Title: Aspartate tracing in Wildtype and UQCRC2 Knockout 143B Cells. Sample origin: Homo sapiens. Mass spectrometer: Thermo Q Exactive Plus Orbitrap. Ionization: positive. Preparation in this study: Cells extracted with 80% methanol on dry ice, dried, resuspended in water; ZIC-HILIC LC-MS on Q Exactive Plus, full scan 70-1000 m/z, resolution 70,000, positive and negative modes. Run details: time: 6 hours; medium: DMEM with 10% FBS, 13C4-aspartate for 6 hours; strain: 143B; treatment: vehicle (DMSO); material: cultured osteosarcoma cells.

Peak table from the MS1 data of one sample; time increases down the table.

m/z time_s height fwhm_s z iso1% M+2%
121.029 801 4.2e4 12 - - -
93.057 801 3.0e4 16 - - -
252.163 802 2.0e5 22 2 33 -
399.250 802 3.0e4 10 - - -
103.087 804 3.5e4 16 - - -
213.148 804 3.3e4 22 - - -
158.100 804 2.6e4 17 - - -
325.143 805 4.7e4 68 - - -
92.058 805 3.9e4 20 - - -
332.185 805 3.9e4 10 - - -
206.190 805 3.4e4 39 - - -
364.227 805 3.3e4 25 - - -
133.076 807 9.0e4 46 - - -
118.069 807 4.4e4 19 - - -
105.954 807 3.6e4 10 - - -
227.200 807 3.4e4 51 - - -
214.253 807 3.1e4 12 - - -
216.123 808 4.5e4 86 - - -
90.018 808 3.9e4 15 - - -
238.167 808 3.7e4 9 - - -
220.169 808 3.4e4 25 - - -
267.144 810 4.6e4 95 - - -
260.997 810 4.5e4 51 - - -
287.241 810 4.4e4 16 - - -
197.117 810 4.3e4 22 - - -
115.131 810 4.3e4 119 - - -
235.117 810 3.8e4 68 - - -
274.216 810 3.4e4 22 - - -
198.112 810 3.4e4 9 - - -
295.226 810 2.9e4 7 - - -
90.080 811 4.7e4 80 - - -
115.954 811 3.5e4 16 - - -
164.930 811 3.3e4 10 - - -
335.279 813 3.5e4 32 - - -
126.128 813 2.8e4 12 - - -
185.111 814 1.8e5 9 - - -
243.185 814 7.1e4 15 - - -
135.117 814 4.6e4 32 - - -
209.154 814 4.4e4 68 - - -
124.052 814 4.3e4 173 - - -
143.118 814 3.8e4 12 - - -
159.157 814 3.4e4 26 - - -
74.099 815 1.9e5 10 - - -
198.128 815 4.9e4 118 - - -
204.007 815 4.7e4 28 - - -
255.195 815 3.6e4 13 - - -
137.025 815 2.6e4 7 - - -
192.102 817 4.7e4 173 - - -
220.925 817 2.9e4 9 - - -
171.157 818 7.1e4 99 - - -
418.379 818 3.5e4 13 - - -
256.983 818 3.1e4 22 - - -
127.098 820 4.3e4 32 - - -
282.154 820 3.7e4 26 - - -
185.082 820 3.7e4 28 - - -
241.216 820 3.5e4 15 - - -
181.059 820 3.3e4 16 - - -
227.164 820 2.7e4 20 - - -
88.079 821 9.7e4 31 - - -
143.081 821 3.2e4 15 - - -
117.070 821 3.0e4 20 - - -
189.135 823 5.6e4 23 - - -
174.149 823 4.3e4 79 - - -
214.253 823 3.6e4 28 - - -
82.066 823 3.6e4 28 - - -
103.087 823 3.1e4 45 - - -
283.226 823 3.1e4 10 - - -
182.154 823 2.9e4 17 - - -
102.055 823 2.7e4 9 - - -
269.247 824 3.4e4 20 - - -
304.175 824 3.2e4 9 - - -
214.159 824 2.9e4 35 - - -
89.025 824 2.5e4 17 - - -
171.100 826 4.4e4 47 - - -
173.156 826 3.9e4 31 - - -
371.101 826 3.1e4 6 - - -
295.226 826 3.0e4 20 - - -
283.263 830 4.3e4 92 - - -
185.111 832 2.2e5 13 - - -
243.185 832 1.3e5 7 1 25 -
204.007 832 3.6e4 10 - - -
99.044 832 3.0e4 15 - - -
90.055 832 2.9e4 12 - - -
234.221 832 2.6e4 13 - - -
214.180 833 3.6e4 13 - - -
233.190 833 3.0e4 13 - - -
294.227 833 2.7e4 9 - - -
155.118 833 2.4e4 10 - - -
283.190 834 3.7e4 23 - - -
274.057 834 3.3e4 20 - - -
126.128 834 3.0e4 17 - - -
325.143 836 4.6e4 48 - - -
92.058 836 3.1e4 19 - - -
212.109 836 3.0e4 10 - - -
151.035 836 2.8e4 15 - - -
219.174 837 4.0e4 9 - - -
115.954 837 3.6e4 29 - - -
364.227 837 3.1e4 35 - - -
199.133 839 3.9e4 19 - - -
332.185 839 3.6e4 90 - - -
